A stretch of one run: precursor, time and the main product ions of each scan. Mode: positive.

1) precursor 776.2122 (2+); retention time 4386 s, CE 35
299.055	15
345.346	2
391.375	13
479.238	17
497.062	17
499.236	21
507.015	76
525.096	30
547.445	7
651.133	55
689.059	6
701.180	9
708.370	3
730.959	6
741.694	3
758.591	100
759.389	8
760.096	9
968.490	6
1042.997	8
1371.542	18

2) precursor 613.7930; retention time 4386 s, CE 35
317.991	23
360.969	39
487.272	40
582.822	70
584.846	41
595.173	100
596.266	41

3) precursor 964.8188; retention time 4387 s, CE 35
458.888	46
712.284	100

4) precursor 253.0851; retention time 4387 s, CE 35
102.893	1
129.017	11
130.006	3
140.979	2
150.983	100
151.922	6
154.122	1
155.202	1
165.020	9
167.069	9
179.101	3
197.252	4
226.146	1
238.087	11

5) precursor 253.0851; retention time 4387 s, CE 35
128.920	11
130.048	4
151.017	100
152.059	23
167.163	3
179.066	3
185.065	5
197.194	6
225.051	8
238.092	22
239.118	8

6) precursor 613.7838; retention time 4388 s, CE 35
253.279	7
315.091	25
317.198	4
319.667	2
343.693	8
361.078	100
362.129	22
362.874	2
378.409	9
486.652	9
487.787	12
506.286	11
540.783	2
546.437	6
555.633	3
567.231	29
568.414	14
577.099	5
588.881	3
594.568	17
596.097	36
599.395	2

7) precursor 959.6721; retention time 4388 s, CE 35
496.428	57
563.491	18
706.987	100
737.761	25
827.578	36
923.266	73

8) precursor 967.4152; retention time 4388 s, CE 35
387.097	10
461.884	9
563.554	90
671.151	45
715.093	100
716.362	21
813.178	78
920.892	37
931.639	45

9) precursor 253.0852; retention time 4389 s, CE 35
128.886	6
150.934	100
152.012	21
167.186	5
185.024	3
197.010	4
225.110	10
238.110	21
239.135	6

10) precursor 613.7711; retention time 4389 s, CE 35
253.128	9
315.159	21
317.030	4
318.242	3
323.302	2
333.099	2
341.968	3
343.846	27
361.044	100
362.091	17
399.381	3
465.425	4
483.367	2
487.344	20
536.749	3
567.387	25
568.262	8
571.257	4
581.172	5
584.987	5
594.999	32
595.933	31

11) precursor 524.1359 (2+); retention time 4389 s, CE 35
398.316	100
407.066	1
412.570	1
418.116	2

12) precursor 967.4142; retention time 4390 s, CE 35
331.199	97
510.188	15
678.963	100
715.108	32
715.821	70
840.791	69

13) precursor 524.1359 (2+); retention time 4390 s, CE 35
398.331	100
399.246	3
406.776	2
408.281	1
409.269	1
411.759	1
418.046	2
418.766	2

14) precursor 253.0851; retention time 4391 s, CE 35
129.066	8
150.953	100
151.967	15
179.116	5
183.083	3
197.104	5
225.112	11
226.105	6
238.104	17
239.202	11

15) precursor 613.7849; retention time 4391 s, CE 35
170.212	3
251.029	15
253.081	3
315.138	12
340.305	3
342.078	6
345.061	29
361.028	100
361.833	21
466.899	2
487.516	26
558.163	6
567.054	44
568.165	6
572.078	5
581.579	4
586.033	10
590.242	12
594.806	2
595.683	10
596.530	25
598.126	5

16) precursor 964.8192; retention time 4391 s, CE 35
567.917	29
693.585	49
697.261	33
901.704	100

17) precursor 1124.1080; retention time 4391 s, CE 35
618.257	58
823.392	51
871.297	86
891.148	100

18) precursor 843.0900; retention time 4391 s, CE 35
471.856	7
564.709	19
581.072	32
585.702	23
589.341	18
590.150	100
591.247	90
622.339	26
643.169	18
715.971	15
716.835	17
783.660	34
809.530	15
816.244	48
819.758	22

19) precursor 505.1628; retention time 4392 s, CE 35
253.173	100

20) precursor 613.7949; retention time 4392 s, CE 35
253.259	10
302.232	4
314.991	32
316.961	6
317.809	4
342.159	4
343.109	12
344.210	4
361.057	100
362.127	37
392.399	4
428.053	4
487.330	6
495.424	4
534.043	3
567.259	28
568.570	8
581.367	4
586.111	7
587.162	6
594.958	39
596.074	38

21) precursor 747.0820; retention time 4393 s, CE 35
366.097	12
367.291	17
386.312	6
413.044	10
414.260	11
463.041	11
495.099	100
510.386	13
511.817	10
559.302	28
603.025	44
606.043	5
607.132	6
611.319	12
620.131	14
621.115	50
662.822	22
679.172	10
694.633	14
703.807	25
720.489	19
728.790	36

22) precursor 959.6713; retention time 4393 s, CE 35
527.897	16
681.122	99
768.432	100
824.294	21
939.323	11
940.804	13
959.666	12

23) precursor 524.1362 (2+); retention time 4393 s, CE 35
398.391	100
407.336	1
411.946	1
418.198	2
418.878	1

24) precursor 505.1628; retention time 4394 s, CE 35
253.105	100

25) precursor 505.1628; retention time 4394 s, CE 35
253.083	100
254.142	70
278.217	5
430.220	2
430.847	3
434.242	5
439.309	2
445.320	4
461.470	15
470.079	2
477.060	4
484.272	12
487.198	1
487.904	4
488.982	6

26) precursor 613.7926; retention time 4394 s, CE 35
253.151	5
309.094	6
315.168	39
317.232	6
318.261	4
343.084	6
343.903	11
358.103	4
361.056	100
362.103	20
379.697	17
457.477	3
487.009	22
487.717	17
532.047	5
567.289	28
568.166	5
585.066	3
586.322	3
587.559	5
594.991	23
596.017	54

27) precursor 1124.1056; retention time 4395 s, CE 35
651.403	9
768.320	29
871.118	39
991.923	46
992.651	29
996.607	100

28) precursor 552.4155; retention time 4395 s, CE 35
193.237	34
300.011	14
333.052	40
410.842	13
426.030	78
451.313	33
462.540	24
466.226	32
508.258	100
516.234	16
534.321	16
535.232	39

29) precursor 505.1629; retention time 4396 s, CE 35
253.188	100
470.944	1

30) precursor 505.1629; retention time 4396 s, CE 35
253.250	82
254.188	100
270.083	2
282.891	3
297.245	3
307.931	3
309.197	4
361.273	1
379.067	11
414.893	1
454.200	7
463.783	8
464.892	4
487.535	4
488.309	3

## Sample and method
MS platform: LTQ-FT (Thermo Fisher Scientific)
Sample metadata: a blank or control run
Title: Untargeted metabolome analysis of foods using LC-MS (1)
